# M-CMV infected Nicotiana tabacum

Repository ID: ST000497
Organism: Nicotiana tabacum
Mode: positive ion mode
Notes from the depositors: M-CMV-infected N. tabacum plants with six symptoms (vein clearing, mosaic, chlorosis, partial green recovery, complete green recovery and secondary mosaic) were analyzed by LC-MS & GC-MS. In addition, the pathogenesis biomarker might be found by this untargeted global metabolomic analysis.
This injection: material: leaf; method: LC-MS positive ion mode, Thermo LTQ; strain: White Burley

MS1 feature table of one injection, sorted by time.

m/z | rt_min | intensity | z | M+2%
536.2 | 4.22 | 3.5e4 | - | -
402.2 | 4.22 | 3.1e4 | 1 | -
541.4 | 4.22 | 2.2e4 | 1 | -
240.3 | 4.22 | 2.2e4 | - | -
538.1 | 4.22 | 2.1e4 | - | -
302.2 | 4.22 | 2.0e4 | - | -
454.5 | 4.22 | 1.3e4 | - | -
325.4 | 4.22 | 1.2e4 | - | -
503.4 | 4.22 | 1.2e4 | - | -
610.4 | 4.22 | 1.1e4 | - | -
210.2 | 4.22 | 2.8e4 | - | -
218.1 | 4.22 | 2.1e4 | - | -
254.2 | 4.22 | 2.0e4 | - | -
311.2 | 4.22 | 1.0e4 | - | -
217.2 | 4.23 | 5.9e4 | - | -
361.4 | 4.23 | 5.6e4 | - | -
356.2 | 4.23 | 5.2e4 | 1 | 15
362.4 | 4.23 | 2.7e4 | - | -
193.2 | 4.23 | 1.7e4 | - | -
453.7 | 4.23 | 1.5e4 | - | -
547.6 | 4.23 | 1.3e4 | - | -
333.4 | 4.23 | 1.1e4 | - | -
257.2 | 4.23 | 1.1e4 | - | -
387.6 | 4.23 | 9.8e3 | - | -
459.5 | 4.24 | 4.2e4 | - | -
250.2 | 4.24 | 3.1e4 | - | -
522.4 | 4.24 | 2.5e4 | - | -
463.2 | 4.24 | 2.2e4 | - | -
460.4 | 4.24 | 2.1e4 | - | -
458.3 | 4.24 | 2.1e4 | - | -
255.2 | 4.24 | 1.8e4 | - | -
820.6 | 4.24 | 1.0e4 | - | -
187.1 | 4.24 | 3.3e4 | - | -
395.3 | 4.24 | 3.2e4 | - | -
390.2 | 4.24 | 3.1e4 | - | -
457.6 | 4.24 | 2.0e4 | - | -
94.1 | 4.24 | 1.8e4 | - | -
243.2 | 4.24 | 1.1e4 | - | -
309.3 | 4.25 | 2.5e4 | - | -
859.5 | 4.25 | 2.1e4 | - | -
843.5 | 4.25 | 2.1e4 | - | -
815.4 | 4.25 | 2.0e4 | 1 | -
375.3 | 4.25 | 1.5e4 | - | -
952.5 | 4.25 | 1.2e4 | - | -
232.0 | 4.25 | 1.1e4 | - | -
848.6 | 4.25 | 1.0e4 | - | -
837.2 | 4.26 | 4.2e4 | - | -
238.2 | 4.26 | 2.1e4 | - | -
833.5 | 4.26 | 1.8e4 | 1 | -
260.2 | 4.26 | 1.4e4 | - | -
671.9 | 4.26 | 1.0e4 | - | -
671.6 | 4.27 | 2.2e4 | - | -
550.3 | 4.27 | 1.8e4 | 1 | -
663.5 | 4.27 | 1.5e4 | - | -
670.5 | 4.27 | 1.1e4 | - | -
682.6 | 4.27 | 1.0e4 | - | -
578.8 | 4.27 | 9.7e3 | - | -
605.8 | 4.27 | 9.7e3 | - | -
559.6 | 4.27 | 3.1e4 | 1 | -
303.5 | 4.27 | 2.9e4 | - | -
537.3 | 4.27 | 2.1e4 | - | -
367.4 | 4.27 | 1.1e4 | - | -
433.4 | 4.28 | 2.8e4 | - | -
237.2 | 4.28 | 1.8e4 | - | -
419.3 | 4.28 | 1.6e4 | - | -
268.2 | 4.28 | 1.5e4 | - | -
865.4 | 4.28 | 1.3e4 | - | -
418.4 | 4.28 | 1.2e4 | - | -
679.2 | 4.28 | 1.2e4 | 1 | -
462.3 | 4.28 | 1.1e4 | - | -
863.5 | 4.28 | 1.0e4 | - | -
744.5 | 4.28 | 9.7e3 | - | -
976.6 | 4.29 | 4.4e4 | 1 | -
827.0 | 4.29 | 1.6e4 | - | -
515.5 | 4.29 | 1.4e4 | - | -
499.6 | 4.29 | 1.3e4 | - | -
511.4 | 4.29 | 1.2e4 | - | -
507.4 | 4.29 | 1.0e4 | - | -
492.3 | 4.29 | 5.2e4 | - | -
851.5 | 4.29 | 3.0e4 | - | -
476.3 | 4.29 | 2.2e4 | - | -
490.3 | 4.29 | 2.2e4 | - | -
953.6 | 4.29 | 2.2e4 | - | -
514.5 | 4.29 | 1.7e4 | - | -
860.5 | 4.29 | 1.6e4 | - | -
512.5 | 4.29 | 1.2e4 | - | -
346.2 | 4.30 | 1.4e4 | - | -
477.6 | 4.30 | 1.3e4 | - | -
363.4 | 4.30 | 1.2e4 | - | -
481.5 | 4.30 | 1.1e4 | - | -
683.8 | 4.31 | 1.4e4 | - | -
969.4 | 4.31 | 1.6e4 | - | -
466.2 | 4.31 | 1.2e4 | - | -
755.6 | 4.31 | 9.6e3 | - | -
856.2 | 4.32 | 3.8e4 | 1 | -
839.4 | 4.32 | 3.4e4 | - | -
413.5 | 4.32 | 3.3e4 | 1 | -
226.1 | 4.32 | 2.4e4 | - | -
861.5 | 4.32 | 2.2e4 | 1 | -
406.3 | 4.32 | 1.8e4 | - | -
985.6 | 4.32 | 1.7e4 | - | -
295.4 | 4.32 | 1.6e4 | - | -
518.3 | 4.32 | 1.4e4 | - | -
231.2 | 4.32 | 1.3e4 | - | -
471.4 | 4.32 | 1.2e4 | - | -
495.5 | 4.32 | 1.1e4 | - | -
642.6 | 4.32 | 1.0e4 | - | -
208.2 | 4.33 | 2.7e4 | - | -
405.3 | 4.33 | 2.6e4 | - | -
390.3 | 4.33 | 2.4e4 | - | -
520.2 | 4.33 | 1.9e4 | - | -
334.5 | 4.33 | 1.8e4 | - | -
525.5 | 4.33 | 1.7e4 | - | -
404.3 | 4.33 | 1.5e4 | - | -
323.2 | 4.33 | 1.4e4 | - | -
845.6 | 4.34 | 3.2e4 | - | -
381.4 | 4.34 | 2.8e4 | 1 | -
315.3 | 4.34 | 1.7e4 | - | -
388.3 | 4.34 | 1.3e4 | - | -
493.3 | 4.34 | 5.3e4 | 1 | -
805.4 | 4.34 | 3.1e4 | 1 | -
881.4 | 4.34 | 1.1e4 | - | -
591.3 | 4.34 | 9.6e3 | - | -
80.2 | 4.34 | 9.5e3 | - | -
105.8 | 4.35 | 5.7e4 | - | -
579.5 | 4.35 | 3.3e4 | 1 | 27
178.1 | 4.35 | 1.9e4 | - | -
589.7 | 4.35 | 1.6e4 | - | -
473.5 | 4.35 | 1.5e4 | - | -
761.3 | 4.35 | 1.5e4 | - | -
312.4 | 4.35 | 1.4e4 | - | -
318.3 | 4.35 | 1.3e4 | - | -
365.2 | 4.35 | 1.1e4 | - | -
461.8 | 4.35 | 1.1e4 | - | -
332.3 | 4.35 | 9.7e3 | - | -
357.3 | 4.36 | 5.3e4 | 1 | -
578.8 | 4.36 | 4.7e4 | - | -
371.4 | 4.36 | 2.9e4 | - | -
352.1 | 4.36 | 2.4e4 | - | -
557.5 | 4.36 | 2.2e4 | - | -
331.4 | 4.36 | 1.8e4 | - | -
330.4 | 4.36 | 1.7e4 | - | -
915.5 | 4.36 | 1.5e4 | 1 | -
894.5 | 4.36 | 1.5e4 | - | -
552.3 | 4.36 | 1.3e4 | - | -
910.2 | 4.36 | 1.3e4 | 1 | -
322.3 | 4.36 | 1.0e4 | - | -
396.3 | 4.36 | 9.8e3 | - | -
459.4 | 4.37 | 3.8e4 | 1 | -
355.1 | 4.37 | 2.0e4 | - | -
399.3 | 4.37 | 1.5e4 | - | -
440.2 | 4.37 | 1.5e4 | - | -
814.1 | 4.37 | 1.5e4 | - | -
256.2 | 4.37 | 1.1e4 | - | -
369.0 | 4.37 | 2.7e4 | - | -
419.2 | 4.37 | 2.1e4 | - | -
354.4 | 4.37 | 1.6e4 | - | -
422.3 | 4.37 | 1.1e4 | - | -
757.7 | 4.37 | 1.1e4 | - | -
220.2 | 4.38 | 4.2e4 | - | -
752.3 | 4.38 | 2.4e4 | 1 | -
611.5 | 4.38 | 2.3e4 | 1 | -
179.3 | 4.38 | 2.0e4 | - | -
619.6 | 4.38 | 1.4e4 | - | -
370.3 | 4.38 | 1.2e4 | - | -
813.6 | 4.38 | 1.0e4 | - | -
641.5 | 4.38 | 9.6e3 | - | -
190.1 | 4.39 | 4.2e4 | - | -
561.5 | 4.39 | 2.6e4 | 1 | -
225.2 | 4.39 | 2.0e4 | - | -
539.4 | 4.39 | 1.7e4 | - | -
232.1 | 4.39 | 1.6e4 | - | -
429.4 | 4.39 | 1.6e4 | - | -
428.3 | 4.39 | 1.4e4 | - | -
424.4 | 4.39 | 1.3e4 | - | -
221.2 | 4.39 | 1.2e4 | - | -
605.5 | 4.39 | 1.1e4 | - | -
479.5 | 4.39 | 1.1e4 | - | -
493.6 | 4.39 | 1.0e4 | - | -
288.2 | 4.40 | 2.5e4 | - | -
839.3 | 4.40 | 2.4e4 | 1 | -
216.2 | 4.40 | 1.9e4 | - | -
427.5 | 4.40 | 1.6e4 | - | -
272.3 | 4.40 | 1.4e4 | - | -
117.0 | 4.40 | 1.4e4 | - | -
604.3 | 4.40 | 1.4e4 | - | -
107.0 | 4.40 | 1.3e4 | - | -
155.1 | 4.40 | 1.2e4 | - | -
352.4 | 4.40 | 1.2e4 | - | -
464.2 | 4.40 | 1.2e4 | - | -
880.8 | 4.40 | 1.1e4 | - | -
92.1 | 4.40 | 1.1e4 | - | -
609.5 | 4.40 | 1.1e4 | - | -
512.5 | 4.40 | 9.9e3 | - | -
442.4 | 4.40 | 9.9e3 | - | -
308.2 | 4.40 | 9.9e3 | - | -
385.4 | 4.41 | 1.9e4 | - | -
509.5 | 4.41 | 1.0e4 | - | -
880.3 | 4.41 | 9.8e3 | - | -
952.5 | 4.42 | 2.5e4 | - | -
504.3 | 4.42 | 2.0e4 | - | -
505.4 | 4.42 | 1.3e4 | - | -
985.2 | 4.42 | 1.2e4 | - | -
889.1 | 4.42 | 1.1e4 | - | -
545.6 | 4.43 | 3.0e4 | - | -
953.5 | 4.43 | 2.5e4 | - | -
882.4 | 4.43 | 1.9e4 | 1 | -
438.5 | 4.43 | 1.0e4 | - | -
863.4 | 4.44 | 4.3e4 | 1 | -
826.7 | 4.44 | 3.9e4 | - | -
805.6 | 4.44 | 3.7e4 | - | -
835.5 | 4.44 | 3.5e4 | - | -
502.2 | 4.44 | 3.4e4 | - | -
886.9 | 4.44 | 2.9e4 | - | -
967.6 | 4.44 | 2.7e4 | - | -
873.5 | 4.44 | 1.8e4 | 1 | -
896.2 | 4.44 | 1.7e4 | - | -
838.5 | 4.44 | 1.3e4 | - | -
885.6 | 4.44 | 1.1e4 | - | -
412.5 | 4.44 | 1.0e4 | - | -
911.9 | 4.44 | 1.0e4 | - | -
447.6 | 4.44 | 9.5e3 | - | -
852.5 | 4.44 | 3.3e4 | 1 | -
415.5 | 4.44 | 1.7e4 | - | -
539.7 | 4.44 | 1.6e4 | - | -
870.6 | 4.44 | 1.5e4 | - | -
845.5 | 4.45 | 4.4e4 | 1 | 19
82.8 | 4.45 | 2.6e4 | - | -
439.4 | 4.45 | 1.2e4 | - | -
869.6 | 4.46 | 1.5e4 | - | -
540.4 | 4.46 | 1.3e4 | - | -
840.0 | 4.46 | 1.3e4 | - | -
374.3 | 4.46 | 5.9e4 | - | -
865.4 | 4.46 | 3.6e4 | 1 | -
379.4 | 4.46 | 2.7e4 | - | -
645.4 | 4.46 | 1.7e4 | - | -
853.8 | 4.46 | 1.6e4 | - | -
685.5 | 4.46 | 1.5e4 | - | -
563.7 | 4.46 | 1.5e4 | - | -
867.3 | 4.46 | 1.4e4 | - | -
324.3 | 4.46 | 1.2e4 | - | -
841.4 | 4.46 | 1.0e4 | - | -
509.9 | 4.46 | 1.0e4 | - | -
875.4 | 4.46 | 9.8e3 | - | -
636.4 | 4.46 | 9.5e3 | - | -
346.2 | 4.47 | 1.7e4 | - | -
296.1 | 4.47 | 1.7e4 | - | -
407.4 | 4.47 | 1.7e4 | - | -
881.3 | 4.47 | 1.5e4 | - | -
351.3 | 4.47 | 1.4e4 | - | -
389.4 | 4.48 | 5.2e4 | - | -
543.6 | 4.48 | 3.2e4 | 1 | -
86.3 | 4.48 | 2.8e4 | - | -
433.4 | 4.48 | 2.7e4 | 1 | -
978.7 | 4.48 | 2.4e4 | - | -
488.6 | 4.48 | 2.1e4 | - | -
998.6 | 4.48 | 2.1e4 | 1 | -
489.6 | 4.48 | 1.6e4 | - | -
486.5 | 4.48 | 1.2e4 | - | -
443.5 | 4.48 | 1.2e4 | - | -
284.3 | 4.48 | 1.2e4 | - | -
513.5 | 4.48 | 1.0e4 | - | -
206.1 | 4.49 | 2.0e4 | - | -
489.2 | 4.49 | 1.8e4 | - | -
383.5 | 4.49 | 1.8e4 | - | -
189.1 | 4.49 | 1.7e4 | - | -
328.3 | 4.49 | 1.4e4 | - | -
687.5 | 4.49 | 1.0e4 | - | -
517.0 | 4.49 | 1.0e4 | - | -
603.5 | 4.50 | 4.3e4 | 1 | -
361.4 | 4.50 | 3.4e4 | 1 | -
638.5 | 4.50 | 2.1e4 | 1 | -
637.4 | 4.50 | 1.9e4 | - | -
626.5 | 4.50 | 1.7e4 | - | -
295.4 | 4.50 | 1.5e4 | - | -
465.4 | 4.50 | 1.4e4 | - | -
373.3 | 4.50 | 1.3e4 | - | -
670.8 | 4.50 | 1.1e4 | - | -
452.4 | 4.50 | 1.1e4 | - | -
258.2 | 4.50 | 1.9e4 | - | -
360.3 | 4.50 | 1.6e4 | - | -
321.3 | 4.50 | 1.6e4 | - | -
784.1 | 4.50 | 1.3e4 | - | -
457.6 | 4.50 | 1.3e4 | - | -
427.4 | 4.50 | 1.2e4 | 1 | -
480.4 | 4.50 | 1.1e4 | - | -
734.1 | 4.50 | 1.1e4 | - | -
291.2 | 4.51 | 3.2e4 | 1 | -
323.2 | 4.51 | 2.9e4 | - | -
273.5 | 4.51 | 2.2e4 | - | -
385.3 | 4.51 | 1.4e4 | - | -
456.6 | 4.51 | 1.4e4 | - | -
951.7 | 4.51 | 1.2e4 | - | -
447.4 | 4.51 | 1.2e4 | - | -
469.4 | 4.51 | 1.1e4 | - | -
162.1 | 4.51 | 9.7e3 | - | -
325.4 | 4.52 | 3.8e4 | - | -
458.5 | 4.52 | 2.7e4 | - | -
466.3 | 4.52 | 2.3e4 | - | -
340.2 | 4.52 | 2.0e4 | - | -
587.5 | 4.52 | 1.6e4 | - | -
441.3 | 4.52 | 1.2e4 | - | -
352.4 | 4.52 | 1.2e4 | - | -
891.4 | 4.52 | 1.0e4 | - | -
840.4 | 4.52 | 1.0e4 | - | -
286.3 | 4.53 | 2.9e4 | - | -
220.2 | 4.53 | 2.2e4 | - | -
937.4 | 4.53 | 1.9e4 | - | -
178.2 | 4.53 | 1.4e4 | - | -
814.7 | 4.53 | 1.1e4 | - | -
166.0 | 4.53 | 1.1e4 | - | -
523.4 | 4.53 | 4.3e4 | - | -
399.4 | 4.53 | 3.5e4 | - | -
524.4 | 4.53 | 2.9e4 | - | -
546.6 | 4.53 | 1.7e4 | - | -
541.5 | 4.53 | 1.7e4 | - | -
212.2 | 4.53 | 1.3e4 | - | -
230.0 | 4.54 | 3.7e4 | - | -
699.6 | 4.54 | 1.5e4 | 1 | -
225.2 | 4.54 | 1.5e4 | - | -
387.4 | 4.54 | 1.5e4 | - | -
689.7 | 4.54 | 1.4e4 | - | -
594.6 | 4.54 | 1.2e4 | 1 | -
425.3 | 4.55 | 4.5e4 | 1 | -
230.3 | 4.55 | 3.5e4 | - | -
574.3 | 4.55 | 3.1e4 | 1 | -
353.4 | 4.55 | 2.8e4 | 1 | -
579.5 | 4.55 | 2.1e4 | 1 | -
402.4 | 4.55 | 2.0e4 | - | -
252.3 | 4.55 | 1.5e4 | - | -
838.2 | 4.55 | 1.4e4 | - | -
701.4 | 4.55 | 9.8e3 | - | -
420.3 | 4.55 | 3.7e4 | 1 | -
821.4 | 4.55 | 2.7e4 | - | -
843.5 | 4.55 | 2.5e4 | 1 | -
970.5 | 4.55 | 2.3e4 | 1 | -
401.5 | 4.55 | 1.2e4 | - | -
499.5 | 4.55 | 1.1e4 | - | -
822.5 | 4.56 | 3.0e4 | - | -
456.3 | 4.56 | 1.2e4 | - | -
845.6 | 4.57 | 6.0e4 | 1 | -
507.5 | 4.57 | 3.1e4 | 1 | -
588.4 | 4.57 | 1.8e4 | - | -
681.5 | 4.57 | 1.2e4 | - | -
397.5 | 4.57 | 9.7e3 | - | -
274.2 | 4.57 | 3.6e4 | - | -
373.6 | 4.57 | 3.4e4 | - | -
522.4 | 4.57 | 2.2e4 | - | -
593.5 | 4.57 | 1.5e4 | - | -
275.3 | 4.57 | 1.4e4 | - | -
621.7 | 4.57 | 1.2e4 | - | -
557.5 | 4.57 | 1.2e4 | - | -
927.9 | 4.57 | 1.1e4 | - | -
542.5 | 4.57 | 1.1e4 | - | -
882.3 | 4.57 | 1.0e4 | - | -
708.6 | 4.57 | 1.0e4 | - | -
461.3 | 4.57 | 1.0e4 | - | -
605.5 | 4.57 | 1.0e4 | - | -
410.3 | 4.58 | 3.1e4 | 1 | -
239.2 | 4.58 | 2.2e4 | - | -
623.6 | 4.58 | 2.2e4 | - | -
194.2 | 4.58 | 1.9e4 | - | -
312.4 | 4.58 | 1.7e4 | - | -
707.7 | 4.58 | 1.3e4 | 1 | -
345.4 | 4.58 | 1.2e4 | - | -
687.3 | 4.58 | 1.1e4 | - | -
684.9 | 4.58 | 1.0e4 | - | -
257.2 | 4.58 | 9.8e3 | - | -
502.2 | 4.59 | 3.6e4 | - | -
670.5 | 4.59 | 3.3e4 | 1 | 17
303.5 | 4.59 | 3.2e4 | - | -
525.5 | 4.59 | 2.7e4 | - | -
214.2 | 4.59 | 2.1e4 | - | -
218.1 | 4.59 | 1.8e4 | - | -
467.3 | 4.59 | 1.6e4 | - | -
415.4 | 4.59 | 1.5e4 | - | -
669.5 | 4.59 | 1.5e4 | - | -
651.2 | 4.59 | 1.4e4 | 1 | -
237.2 | 4.59 | 1.3e4 | - | -
343.3 | 4.59 | 1.2e4 | - | -
881.4 | 4.59 | 1.1e4 | - | -
837.6 | 4.59 | 1.0e4 | - | -
656.5 | 4.59 | 1.0e4 | - | -
629.2 | 4.59 | 9.6e3 | - | -
253.2 | 4.60 | 4.9e4 | - | -
272.3 | 4.60 | 1.9e4 | - | -
563.4 | 4.60 | 1.4e4 | 1 | -
384.4 | 4.60 | 1.2e4 | - | -
517.3 | 4.60 | 9.8e3 | - | -
365.4 | 4.60 | 2.9e4 | - | -
254.2 | 4.60 | 2.2e4 | - | -
277.2 | 4.60 | 1.2e4 | - | -
463.2 | 4.60 | 1.1e4 | - | -
416.3 | 4.60 | 1.1e4 | - | -
92.1 | 4.60 | 1.0e4 | - | -
827.6 | 4.61 | 5.8e4 | 1 | -
803.4 | 4.61 | 2.1e4 | - | -
255.3 | 4.61 | 1.8e4 | - | -
909.5 | 4.62 | 1.5e4 | - | -
438.0 | 4.62 | 1.3e4 | - | -
